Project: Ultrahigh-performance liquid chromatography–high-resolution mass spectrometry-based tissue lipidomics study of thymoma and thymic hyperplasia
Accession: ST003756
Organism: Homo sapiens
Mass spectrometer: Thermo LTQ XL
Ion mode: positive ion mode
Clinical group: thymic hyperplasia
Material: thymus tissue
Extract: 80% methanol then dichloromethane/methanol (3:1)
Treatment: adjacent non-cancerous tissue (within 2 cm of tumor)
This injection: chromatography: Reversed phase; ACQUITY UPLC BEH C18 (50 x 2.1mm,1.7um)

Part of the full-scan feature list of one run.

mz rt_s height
340.156 34 4.2e4
300.883 34 3.8e4
286.906 34 3.5e4
148.003 34 3.3e4
331.208 34 3.0e4
498.898 34 3.0e4
176.936 34 2.8e4
215.125 34 2.7e4
288.252 34 2.4e4
191.040 34 2.3e4
326.886 34 2.2e4
208.130 34 2.1e4
194.115 34 1.6e4
250.178 34 1.5e4
133.060 34 1.5e4
192.024 34 1.3e4
528.291 34 1.2e4
135.002 34 1.0e4
240.180 34 8.9e3
334.294 35 6.1e4
120.065 35 6.0e4
150.058 35 5.7e4
147.076 35 5.5e4
188.175 35 4.9e4
154.058 35 3.7e4
190.911 35 2.9e4
186.148 35 2.9e4
133.071 35 2.8e4
172.133 35 2.6e4
127.122 35 2.0e4
429.277 35 2.0e4
462.859 35 1.6e4
197.101 35 1.5e4
214.179 35 1.4e4
526.274 35 1.2e4
498.258 36 5.3e4
105.041 36 5.2e4
258.110 36 4.0e4
583.277 36 3.2e4
106.049 36 2.8e4
532.263 36 2.7e4
510.280 36 2.3e4
548.258 36 2.1e4
122.924 36 1.4e4
244.191 36 1.2e4
489.311 36 8.8e3
823.362 37 6.6e4
228.196 37 5.2e4
689.494 37 4.2e4
123.055 37 4.1e4
527.292 37 2.8e4
205.097 37 2.4e4
260.258 37 2.0e4
552.326 37 1.9e4
156.076 37 1.9e4
245.128 37 1.7e4
566.270 37 1.7e4
550.311 37 1.6e4
489.301 37 1.6e4
428.332 37 1.4e4
570.338 37 1.1e4
274.310 37 6.4e4
384.307 37 6.0e4
818.406 37 4.3e4
508.264 37 2.9e4
433.251 37 2.3e4
438.203 37 2.2e4
534.287 37 1.8e4
346.305 37 1.4e4
546.303 37 1.3e4
552.291 37 1.2e4
275.268 38 8.9e4
536.332 38 7.4e4
340.281 38 5.7e4
275.289 38 4.3e4
454.178 38 3.1e4
406.350 38 2.7e4
754.481 38 2.5e4
108.060 38 2.0e4
404.220 38 1.9e4
965.863 38 1.8e4
434.250 38 1.6e4
616.417 38 1.6e4
562.251 38 1.6e4
648.273 38 8.4e3
851.394 39 9.6e4
516.269 39 4.1e4
273.493 39 4.0e4
534.315 39 3.2e4
198.692 39 2.9e4
534.280 39 2.8e4
794.763 39 2.7e4
460.281 39 2.4e4
460.253 39 2.3e4
732.501 39 2.2e4
274.758 39 1.8e4
275.598 39 1.5e4
514.251 39 1.2e4
315.388 39 1.2e4
492.269 40 7.7e4
488.298 40 6.0e4
196.812 40 5.8e4
555.523 40 5.5e4
244.263 40 4.3e4
198.694 40 4.1e4
170.066 40 2.3e4
291.242 40 2.1e4
528.267 40 1.5e4
274.768 40 1.4e4
272.960 40 1.3e4
196.733 40 1.3e4
1142.261 40 1.2e4
274.582 40 1.1e4
135.078 40 7.9e3
560.331 41 5.9e4
200.237 41 5.2e4
540.267 41 4.0e4
544.300 41 2.6e4
429.275 41 2.5e4
158.153 41 1.7e4
274.934 41 1.2e4
312.252 41 1.2e4
112.266 41 1.1e4
304.299 42 4.9e4
186.221 42 4.5e4
494.285 42 4.1e4
542.285 42 3.5e4
274.371 42 2.8e4
314.268 42 1.9e4
214.252 42 1.6e4
343.294 42 1.4e4
288.289 43 8.1e4
528.305 43 2.5e4
686.458 43 2.3e4
496.300 43 1.6e4
117.138 43 1.5e4
415.218 43 1.5e4
600.423 43 1.3e4
741.474 43 9.0e3
256.263 44 7.0e4
546.316 44 2.3e4
111.091 44 1.4e4
115.122 44 1.1e4
284.206 44 1.0e4
567.507 44 9.7e3
167.012 44 9.2e3
266.212 44 6.7e4
278.247 44 5.0e4
221.153 44 4.6e4
294.206 44 4.5e4
243.135 44 4.2e4
339.300 44 2.9e4
259.109 44 1.9e4
684.162 44 1.9e4
716.506 44 1.7e4
316.224 44 1.7e4
676.233 44 1.5e4
305.258 44 1.2e4
434.382 44 1.2e4
163.115 44 8.6e3
277.104 44 8.1e3
708.283 44 7.7e3
614.179 45 1.9e4
619.160 45 1.7e4
569.522 45 1.4e4
544.239 45 1.3e4
105.042 45 1.2e4
311.013 45 1.1e4
369.346 45 1.1e4
708.486 45 1.0e4
631.161 45 8.6e3
114.066 46 7.8e4
638.327 46 7.0e4
620.433 46 3.4e4
678.210 46 2.6e4
177.033 46 2.5e4
570.279 46 2.2e4
664.460 46 2.0e4
664.158 46 1.8e4
314.341 46 1.6e4
274.296 46 1.4e4
319.273 46 1.3e4
359.326 46 1.2e4
297.289 46 1.0e4
155.054 46 1.0e4
133.071 46 8.6e3
320.255 47 9.2e4
258.279 47 9.0e4
334.214 47 8.0e4
301.141 47 6.4e4
576.407 47 4.9e4
493.311 47 3.3e4
498.257 47 3.2e4
546.281 47 3.1e4
317.114 47 2.5e4
336.229 47 1.9e4
324.217 47 1.3e4
316.320 47 1.1e4
597.337 47 1.1e4
528.407 47 1.1e4
286.274 47 1.0e4
570.254 47 9.6e3
449.286 48 6.9e4
405.260 48 4.7e4
406.137 48 4.2e4
1051.575 48 3.3e4
509.285 48 2.7e4
650.135 48 2.7e4
396.330 48 2.3e4
484.382 48 2.3e4
440.356 48 2.3e4
352.305 48 1.7e4
544.304 48 1.7e4
322.273 48 1.4e4
270.243 48 1.2e4
718.527 48 1.0e4
1069.621 49 6.0e4
722.501 49 3.3e4
465.260 49 2.8e4
130.086 49 2.8e4
1019.605 49 2.8e4
582.293 49 2.6e4
424.340 49 2.6e4
766.527 49 2.2e4
553.311 49 1.9e4
546.254 49 1.6e4
421.233 49 1.6e4
810.553 49 1.6e4
361.234 49 7.6e3
520.279 50 4.5e4
1001.557 50 4.1e4
540.247 50 4.0e4
634.450 50 4.0e4
678.475 50 4.0e4
520.402 50 3.6e4
1043.606 50 3.4e4
995.608 50 2.7e4
503.275 50 2.4e4
1087.667 50 2.2e4
953.558 50 1.8e4
136.086 50 1.5e4
1193.466 50 8.3e3
111.510 51 7.4e4
521.356 51 6.8e4
558.293 51 5.9e4
503.309 51 4.8e4
590.423 51 3.8e4
1025.557 51 3.8e4
125.574 51 3.3e4
521.316 51 2.3e4
526.325 51 2.2e4
308.279 51 2.2e4
527.328 51 1.9e4
793.605 51 1.7e4
308.294 51 1.6e4
611.353 51 1.4e4
196.729 51 1.2e4
127.800 51 1.2e4
125.825 51 9.4e3
478.311 52 9.5e4
478.270 52 5.4e4
298.346 52 4.8e4
283.741 52 4.5e4
546.397 52 3.0e4
198.696 52 2.7e4
418.387 52 2.6e4
198.698 52 2.3e4
342.372 52 2.1e4
287.221 52 2.1e4
572.254 52 1.9e4
478.210 52 1.9e4
965.906 52 1.7e4
521.370 52 1.7e4
527.306 52 1.6e4
1053.590 52 1.5e4
934.540 52 1.4e4
130.337 52 1.3e4
196.890 52 1.3e4
241.480 52 1.2e4
1047.635 53 8.3e4
196.809 53 5.5e4
324.289 53 5.4e4
977.557 53 3.8e4
502.249 53 3.7e4
119.574 53 3.6e4
479.307 53 3.6e4
482.322 53 3.1e4
108.955 53 3.1e4
337.273 53 2.0e4
429.292 53 1.9e4
732.543 53 1.9e4
1111.642 53 1.7e4
458.346 53 1.2e4
198.706 53 8.4e3
400.377 53 8.8e4
106.177 53 5.1e4
520.310 53 4.9e4
484.277 53 2.3e4
794.759 53 2.0e4
516.247 53 1.8e4
444.403 53 1.7e4
548.297 53 1.6e4
600.465 54 4.4e4
508.337 54 3.3e4
198.692 54 3.2e4
644.491 54 3.2e4
650.399 54 2.4e4
548.254 54 2.3e4
688.517 54 2.1e4
341.352 54 1.6e4
744.442 54 8.9e3
982.590 55 6.1e4
400.341 55 5.6e4
1024.637 55 4.5e4
286.310 55 3.8e4
1015.669 55 3.0e4
554.322 55 1.6e4
463.129 55 1.3e4
720.441 55 1.2e4
666.396 55 9.9e3
1031.605 56 5.7e4
426.356 56 5.3e4
556.439 56 3.7e4
1049.650 56 3.0e4
610.369 56 2.6e4
466.291 56 2.0e4
1041.688 56 2.0e4
242.284 56 1.7e4
648.385 56 1.3e4
496.290 56 1.3e4
312.326 56 1.2e4
344.315 56 1.1e4
1073.652 56 1.1e4
336.325 56 8.5e3
512.414 57 6.7e4
1000.639 57 5.4e4
706.462 57 5.3e4
497.330 57 3.4e4
278.247 57 2.5e4
580.359 57 2.0e4
690.430 57 1.5e4
680.447 57 1.5e4
676.416 57 1.2e4
1017.684 58 9.3e4
1025.652 58 8.7e4
311.305 58 6.0e4
468.389 58 5.4e4
991.668 58 4.7e4
958.594 58 4.1e4
1059.636 58 3.8e4
552.303 58 3.4e4
534.292 58 3.4e4
504.340 58 3.0e4
1043.698 58 2.5e4
352.320 58 2.3e4
570.454 58 2.1e4
124.086 58 2.0e4
399.357 58 2.0e4
652.415 58 1.9e4
560.308 58 1.9e4
614.480 58 1.5e4
949.622 58 1.3e4
473.345 58 1.3e4
722.457 58 1.3e4
658.507 58 1.3e4
716.447 58 8.0e3
132.582 58 7.5e3
1051.669 59 5.9e4
983.607 59 5.0e4
424.362 59 4.3e4
636.384 59 3.9e4
196.811 59 3.2e4
130.590 59 1.4e4
598.383 59 1.1e4
339.287 59 1.0e4
606.374 59 9.7e3
429.317 59 8.2e3
326.305 60 8.9e4
282.279 60 4.8e4
620.389 60 4.5e4
622.405 60 4.3e4
646.404 60 3.1e4
665.446 60 2.1e4
504.347 60 1.7e4
622.370 60 1.3e4
496.433 60 1.1e4
638.436 60 1.1e4
314.268 60 1.1e4
746.456 60 9.4e3
634.404 60 7.5e3
556.338 61 4.8e4
933.590 61 3.5e4
380.336 61 3.4e4
526.428 61 2.8e4
692.446 61 2.4e4
522.313 61 2.4e4
445.366 61 2.2e4
660.421 61 2.0e4
427.355 61 1.9e4
550.269 61 1.9e4
